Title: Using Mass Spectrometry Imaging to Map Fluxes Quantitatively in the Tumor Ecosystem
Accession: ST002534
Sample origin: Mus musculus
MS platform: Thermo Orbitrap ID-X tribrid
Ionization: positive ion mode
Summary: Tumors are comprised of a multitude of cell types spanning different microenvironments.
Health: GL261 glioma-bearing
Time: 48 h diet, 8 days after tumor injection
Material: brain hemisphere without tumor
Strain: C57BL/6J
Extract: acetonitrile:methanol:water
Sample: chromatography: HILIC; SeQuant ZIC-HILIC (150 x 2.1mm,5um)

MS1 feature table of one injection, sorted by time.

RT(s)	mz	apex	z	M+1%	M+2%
794	146.165	3.0e3	-	-	-
794	750.757	3.0e3	-	-	-
794	324.878	2.9e3	-	-	-
794	128.997	2.5e3	-	-	-
794	560.797	2.2e3	-	-	-
796	508.847	6.4e4	1	8	-
796	486.839	5.7e4	-	-	-
796	570.848	5.5e4	1	6	-
796	530.829	5.5e4	-	-	-
796	326.874	5.4e4	-	-	-
796	614.811	3.7e4	1	10	-
796	676.812	3.6e4	1	11	-
796	173.477	2.3e4	-	-	-
796	252.928	2.3e4	-	-	-
796	716.830	1.9e4	-	-	-
796	138.091	1.6e4	-	-	-
796	538.828	1.4e4	-	-	-
796	760.794	1.3e4	-	-	-
796	800.813	1.2e4	-	-	-
796	526.884	1.2e4	-	-	-
796	202.921	1.1e4	-	-	-
796	560.810	1.0e4	-	-	-
796	592.804	1.0e4	-	-	-
796	581.839	9.5e3	-	-	-
796	623.829	9.0e3	-	-	-
796	720.775	8.7e3	-	-	-
796	658.776	7.9e3	-	-	-
796	286.876	7.6e3	-	-	-
796	561.829	7.3e3	-	-	-
796	603.820	7.2e3	-	-	-
796	113.107	6.9e3	-	-	-
796	208.935	6.7e3	-	-	-
796	68.727	6.6e3	-	-	-
796	100.076	6.5e3	-	-	-
796	104.008	5.8e3	-	-	-
796	393.864	5.7e3	-	-	-
796	354.895	5.4e3	-	-	-
796	113.071	5.3e3	-	-	-
796	410.856	5.2e3	-	-	-
796	85.220	4.3e3	-	-	-
796	222.939	3.6e3	-	-	-
796	398.885	3.3e3	-	-	-
796	316.921	2.8e3	-	-	-
798	486.865	5.6e4	1	6	-
798	552.811	4.0e4	-	-	-
798	654.830	3.7e4	1	8	-
798	392.845	2.7e4	-	-	-
798	173.478	2.4e4	-	-	-
798	632.848	2.4e4	-	-	-
798	698.794	2.2e4	-	-	-
798	340.873	2.2e4	-	-	-
798	370.863	2.1e4	-	-	-
798	234.910	1.9e4	-	-	-
798	274.901	1.7e4	-	-	-
798	464.883	1.7e4	-	-	-
798	636.793	1.5e4	-	-	-
798	822.795	1.1e4	-	-	-
798	446.837	1.0e4	-	-	-
798	435.856	1.0e4	-	-	-
798	168.941	9.5e3	-	-	-
798	348.881	8.7e3	-	-	-
798	296.918	7.0e3	-	-	-
798	128.944	6.2e3	-	-	-
798	302.896	5.8e3	-	-	-
798	645.811	5.7e3	-	-	-
798	128.962	5.4e3	-	-	-
798	499.828	5.4e3	-	-	-
798	128.989	5.3e3	-	-	-
798	128.941	5.0e3	-	-	-
798	128.917	4.9e3	-	-	-
798	534.828	3.8e3	-	-	-
798	105.954	3.6e3	-	-	-
798	294.975	3.5e3	-	-	-
798	212.033	3.4e3	-	-	-
798	360.946	3.4e3	-	-	-
798	771.784	3.1e3	-	-	-
798	253.923	3.1e3	-	-	-
798	576.819	2.4e3	-	-	-
798	218.222	2.3e3	-	-	-
798	129.393	2.2e3	-	-	-
800	234.912	4.5e4	-	-	-
800	280.914	9.7e3	-	-	-
800	80.049	7.3e3	-	-	-
800	234.908	6.8e3	-	-	-
800	128.945	6.5e3	-	-	-
800	131.118	6.1e3	-	-	-
800	359.888	6.0e3	-	-	-
800	477.847	5.1e3	-	-	-
800	224.906	5.1e3	-	-	-
800	791.794	4.7e3	-	-	-
800	144.065	3.0e3	-	-	-
800	132.965	2.3e3	-	-	-
802	184.919	1.8e4	-	-	-
802	212.092	1.6e4	-	-	-
802	146.925	6.4e3	-	-	-
802	235.080	5.6e3	-	-	-
802	123.080	4.5e3	-	-	-
802	111.092	3.5e3	-	-	-
802	110.071	3.4e3	-	-	-
803	121.966	3.9e4	-	-	-
803	123.964	1.7e4	-	-	-
803	130.159	1.0e4	-	-	-
803	114.091	8.8e3	-	-	-
803	88.112	8.8e3	-	-	-
803	113.107	6.7e3	-	-	-
803	418.881	5.0e3	-	-	-
803	396.899	4.6e3	-	-	-
803	670.804	3.9e3	-	-	-
803	147.984	2.6e3	-	-	-
803	126.091	2.4e3	-	-	-
805	356.856	6.2e4	-	-	-
805	396.849	2.8e4	-	-	-
805	462.821	2.1e4	-	-	-
805	440.839	1.3e4	-	-	-
805	252.890	9.6e3	-	-	-
805	418.856	9.3e3	-	-	-
805	72.081	8.6e3	-	-	-
805	524.821	8.1e3	-	-	-
805	131.118	7.8e3	-	-	-
805	224.912	7.8e3	-	-	-
805	334.874	7.8e3	-	-	-
805	292.882	7.5e3	-	-	-
805	502.839	6.8e3	-	-	-
805	608.804	6.7e3	-	-	-
805	99.055	4.9e3	-	-	-
805	130.966	4.8e3	-	-	-
805	186.918	4.7e3	-	-	-
805	152.071	4.6e3	-	-	-
805	234.073	4.2e3	-	-	-
805	358.854	3.5e3	-	-	-
807	160.899	3.0e4	1	19	-
807	302.855	2.0e4	-	-	-
807	250.888	1.9e4	-	-	-
807	412.823	1.5e4	-	-	-
807	290.879	1.4e4	-	-	-
807	478.794	1.2e4	-	-	-
807	342.848	1.1e4	-	-	-
807	87.044	8.0e3	-	-	-
807	408.820	5.7e3	-	-	-
807	84.911	4.6e3	-	-	-
807	250.046	4.3e3	-	-	-
807	386.837	4.2e3	-	-	-
809	306.858	5.9e4	-	-	-
809	200.894	3.8e4	-	-	-
809	258.891	3.4e4	-	-	-
809	280.873	3.4e4	-	-	-
809	372.830	3.2e4	-	-	-
809	308.856	6.7e3	-	-	-
809	350.848	5.7e3	-	-	-
809	149.023	2.4e3	-	-	-
811	322.832	5.0e4	-	-	-
811	236.909	4.7e4	-	-	-
811	78.956	4.5e4	-	-	-
811	296.847	3.0e4	-	-	-
811	388.804	2.4e4	-	-	-
811	318.829	1.8e4	-	-	-
811	84.911	1.8e4	-	-	-
811	268.864	1.5e4	-	-	-
811	324.830	1.1e4	-	-	-
811	428.796	9.7e3	-	-	-
811	78.955	9.3e3	-	-	-
811	88.112	9.1e3	-	-	-
811	139.123	7.9e3	-	-	-
811	86.909	7.3e3	-	-	-
811	202.892	6.9e3	-	-	-
811	444.770	6.8e3	-	-	-
811	366.822	6.4e3	-	-	-
811	86.060	5.3e3	-	-	-
811	83.060	5.2e3	-	-	-
811	111.092	4.6e3	-	-	-
811	298.845	4.4e3	-	-	-
811	132.102	4.2e3	-	-	-
811	104.037	4.1e3	-	-	-
811	296.888	4.0e3	-	-	-
811	336.801	3.4e3	-	-	-
811	99.066	3.3e3	-	-	-
811	137.060	2.7e3	-	-	-
811	97.076	2.7e3	-	-	-
811	116.002	2.7e3	-	-	-
811	374.917	2.7e3	-	-	-
813	94.929	4.6e4	-	-	-
813	274.865	4.6e4	-	-	-
813	338.806	3.6e4	-	-	-
813	81.045	2.1e4	-	-	-
813	178.871	1.7e4	1	17	38
813	334.803	1.7e4	-	-	-
813	404.778	1.5e4	-	-	-
813	145.134	1.3e4	-	-	-
813	420.752	1.3e4	-	-	-
813	382.796	1.0e4	-	-	-
813	340.804	1.0e4	-	-	-
813	88.076	8.5e3	-	-	-
813	276.863	7.4e3	-	-	-
813	390.769	7.4e3	-	-	-
813	482.752	6.6e3	-	-	-
813	466.778	6.0e3	-	-	-
813	111.055	5.1e3	-	-	-
813	177.975	5.0e3	-	-	-
813	422.750	4.6e3	-	-	-
813	504.734	4.4e3	-	-	-
